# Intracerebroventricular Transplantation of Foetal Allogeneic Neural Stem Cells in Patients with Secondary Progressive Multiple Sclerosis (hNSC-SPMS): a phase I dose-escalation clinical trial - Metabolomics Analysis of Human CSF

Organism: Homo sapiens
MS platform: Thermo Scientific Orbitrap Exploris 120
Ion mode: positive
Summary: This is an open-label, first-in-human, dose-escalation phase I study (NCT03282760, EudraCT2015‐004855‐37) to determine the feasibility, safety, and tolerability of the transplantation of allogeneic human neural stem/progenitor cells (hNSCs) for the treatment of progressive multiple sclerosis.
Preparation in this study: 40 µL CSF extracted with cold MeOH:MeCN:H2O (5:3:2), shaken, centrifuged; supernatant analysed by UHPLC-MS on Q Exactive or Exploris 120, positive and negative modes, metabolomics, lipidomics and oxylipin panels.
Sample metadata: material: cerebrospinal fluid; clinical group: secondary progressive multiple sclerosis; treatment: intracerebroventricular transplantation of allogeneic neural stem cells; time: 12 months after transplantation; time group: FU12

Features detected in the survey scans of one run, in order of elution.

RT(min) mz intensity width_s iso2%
2.68 107.061 5.6e4 2 -
2.68 101.035 5.0e4 2 -
2.68 789.118 4.7e4 4 -
2.69 763.084 6.1e5 1 44
2.69 691.314 1.1e5 1 -
2.69 785.066 1.1e5 1 -
2.69 587.465 9.7e4 4 -
2.69 622.078 8.5e4 5 -
2.69 717.079 7.6e4 1 -
2.69 228.196 7.6e4 2 -
2.69 242.211 5.1e4 2 -
2.69 185.115 4.8e4 2 -
2.69 80.948 4.7e4 4 -
2.69 135.003 4.7e5 2 -
2.69 427.246 3.8e5 1 -
2.69 392.314 2.7e5 2 -
2.69 171.943 2.5e5 1 -
2.69 561.111 1.8e5 1 32
2.69 773.074 1.8e5 1 -
2.69 397.293 1.4e5 1 -
2.69 337.129 1.3e5 2 -
2.69 335.096 6.9e4 2 -
2.69 91.980 4.2e4 2 -
2.70 313.114 7.8e5 2 -
2.70 281.051 3.9e5 2 -
2.70 322.078 3.6e5 2 -
2.70 83.061 2.6e5 1 -
2.70 316.092 2.5e5 2 -
2.70 300.061 2.0e5 2 -
2.70 317.090 1.6e5 2 -
2.70 314.113 1.3e5 1 -
2.70 338.127 1.1e5 2 -
2.70 264.090 8.4e4 2 -
2.70 282.050 7.7e4 2 -
2.70 338.109 7.2e4 2 -
2.70 115.073 5.4e4 1 -
2.70 283.048 5.0e4 1 -
2.70 323.077 4.8e4 2 -
2.70 207.033 4.5e4 2 -
2.70 499.128 1.4e5 1 -
2.70 570.171 5.5e5 1 25
2.70 355.070 3.3e5 2 -
2.70 521.118 2.1e5 1 -
2.70 523.098 8.7e4 2 -
2.70 501.087 7.9e4 1 -
2.70 783.571 6.7e4 4 -
2.70 373.081 6.6e4 2 -
2.70 422.882 5.0e4 5 -
2.71 403.233 5.9e5 14 -
2.71 505.087 2.1e5 2 30
2.71 635.148 1.4e5 7 -
2.71 468.390 1.3e5 1 -
2.71 375.306 9.0e4 1 -
2.71 567.892 6.1e4 12 -
2.71 613.148 4.6e4 2 -
2.71 336.326 6.1e5 1 -
2.71 399.308 1.1e5 4 -
2.72 403.128 2.2e5 1 -
2.72 430.322 1.6e5 2 -
2.72 424.363 1.2e5 1 -
2.72 695.097 1.2e5 2 48
2.72 420.154 9.9e4 1 -
2.72 812.618 7.6e4 14 -
2.72 597.202 6.2e4 2 -
2.72 311.256 5.4e4 4 -
2.72 763.084 6.7e5 1 40
2.72 103.955 5.4e5 5 -
2.72 655.104 2.0e5 1 39
2.72 372.287 1.7e5 1 -
2.72 380.337 1.7e5 1 -
2.72 840.158 1.7e5 3 -
2.72 690.141 1.6e5 1 42
2.72 785.066 1.1e5 1 -
2.72 717.079 8.6e4 1 -
2.72 843.156 6.2e4 3 -
2.72 350.305 5.8e4 2 -
2.73 263.237 4.3e5 1 -
2.73 245.226 8.2e4 1 -
2.73 429.261 7.9e4 1 -
2.73 845.113 3.7e5 3 52
2.73 397.293 1.0e5 1 -
2.73 925.172 5.3e4 7 -
2.74 87.092 4.2e5 1 -
2.74 101.071 1.9e5 1 -
2.74 621.078 1.6e5 9 -
2.74 125.071 8.5e4 2 -
2.74 165.113 6.6e4 4 -
2.74 127.087 4.4e4 10 -
2.74 495.291 9.7e4 1 -
2.74 842.156 9.1e4 3 -
2.74 387.311 8.6e4 1 -
2.74 319.284 8.4e4 1 -
2.74 744.852 6.7e4 11 -
2.75 880.260 9.1e4 5 77
2.75 348.287 2.6e5 2 -
2.75 819.191 1.7e5 3 -
2.75 326.305 7.9e4 2 -
2.75 507.095 7.0e4 3 -
2.75 304.300 5.8e4 11 -
2.75 308.295 4.6e4 1 -
2.75 110.522 4.3e4 5 -
2.75 147.984 5.0e5 12 -
2.75 818.193 1.7e5 5 -
2.75 444.306 6.5e4 2 -
2.76 113.071 7.2e5 1 -
2.76 124.087 5.9e5 1 -
2.76 785.147 1.9e5 3 57
2.76 163.098 1.7e5 3 -
2.76 87.092 1.7e5 1 -
2.76 101.071 1.2e5 1 -
2.76 780.192 7.8e4 2 -
2.76 179.093 6.5e4 3 -
2.76 800.163 5.8e4 3 -
2.76 297.240 6.0e5 1 -
2.76 861.181 3.2e5 5 15
2.76 658.510 8.6e4 2 -
2.76 141.102 7.5e4 5 -
2.76 820.191 7.4e4 5 -
2.76 799.162 6.9e4 3 -
2.76 649.145 5.8e4 1 -
2.76 707.493 4.9e4 2 -
2.77 871.181 3.6e5 4 57
2.77 247.167 3.4e5 12 -
2.77 817.193 2.0e5 5 -
2.77 616.122 7.4e4 4 -
2.77 879.285 2.0e5 2 36
2.77 614.484 1.8e5 1 -
2.77 427.246 1.6e5 1 -
2.77 515.356 5.8e4 1 -
2.77 636.149 5.4e4 6 -
2.78 702.214 5.1e5 6 49
2.78 878.285 2.1e5 3 -
2.78 876.268 1.7e5 2 -
2.78 404.236 1.3e5 15 -
2.78 69.045 1.3e5 11 -
2.78 667.177 1.1e5 4 -
2.78 329.160 9.8e4 11 -
2.78 668.178 7.8e4 3 26
2.78 721.185 4.0e5 3 41
2.78 716.230 3.3e5 2 37
2.78 102.128 2.5e5 12 -
2.78 570.458 2.3e5 1 -
2.78 663.466 1.5e5 3 -
2.78 471.329 1.4e5 1 -
2.78 447.185 1.2e5 1 -
2.78 158.096 9.7e4 12 -
2.78 116.144 5.4e4 4 -
2.79 565.082 1.7e5 1 39
2.79 629.098 1.6e5 2 -
2.79 427.303 1.5e5 2 -
2.79 630.099 1.1e5 1 -
2.79 583.093 1.0e5 1 -
2.79 88.112 8.4e4 7 -
2.79 631.096 7.4e4 1 -
2.79 561.112 7.1e4 1 -
2.79 812.673 4.4e4 5 -
2.79 575.413 6.8e5 3 10
2.79 469.314 4.5e5 1 -
2.79 540.124 4.4e5 1 30
2.79 523.098 3.8e5 1 24
2.79 613.067 1.5e5 1 38
2.79 923.194 1.4e5 3 -
2.79 697.076 1.1e5 1 41
2.79 808.583 4.0e5 4 -
2.79 619.440 3.1e5 3 -
2.79 834.599 1.3e5 3 -
2.79 725.617 8.7e4 1 -
2.79 383.277 8.3e4 1 -
2.79 442.290 6.2e4 1 -
2.79 813.685 6.1e4 2 -
2.79 578.265 6.0e4 1 -
2.79 835.667 5.6e4 4 -
2.79 833.651 5.6e4 4 -
2.79 300.055 4.5e4 2 -
2.80 114.074 8.1e5 1 -
2.80 498.901 8.1e5 24 -
2.80 401.075 6.4e5 1 15
2.80 135.003 5.4e5 2 -
2.80 415.037 5.3e5 1 20
2.80 391.091 5.2e5 1 21
2.80 124.087 4.9e5 1 -
2.80 216.923 4.7e5 2 -
2.80 473.115 4.4e5 1 16
2.80 83.060 4.3e5 3 -
2.80 113.071 4.2e5 1 -
2.80 270.978 3.9e5 2 -
2.80 467.124 3.4e5 1 -
2.80 87.092 2.6e5 1 -
2.80 73.046 2.5e5 1 -
2.80 171.943 2.1e5 1 -
2.80 782.568 1.6e5 2 -
2.80 218.920 1.5e5 2 -
2.80 876.570 1.1e5 2 -
2.80 760.586 1.1e5 15 -
2.80 173.941 1.1e5 1 -
2.80 535.171 1.1e5 1 -
2.80 474.940 9.8e4 1 -
2.80 406.953 9.6e4 1 -
2.80 242.925 9.2e4 2 -
2.80 536.170 6.3e4 1 -
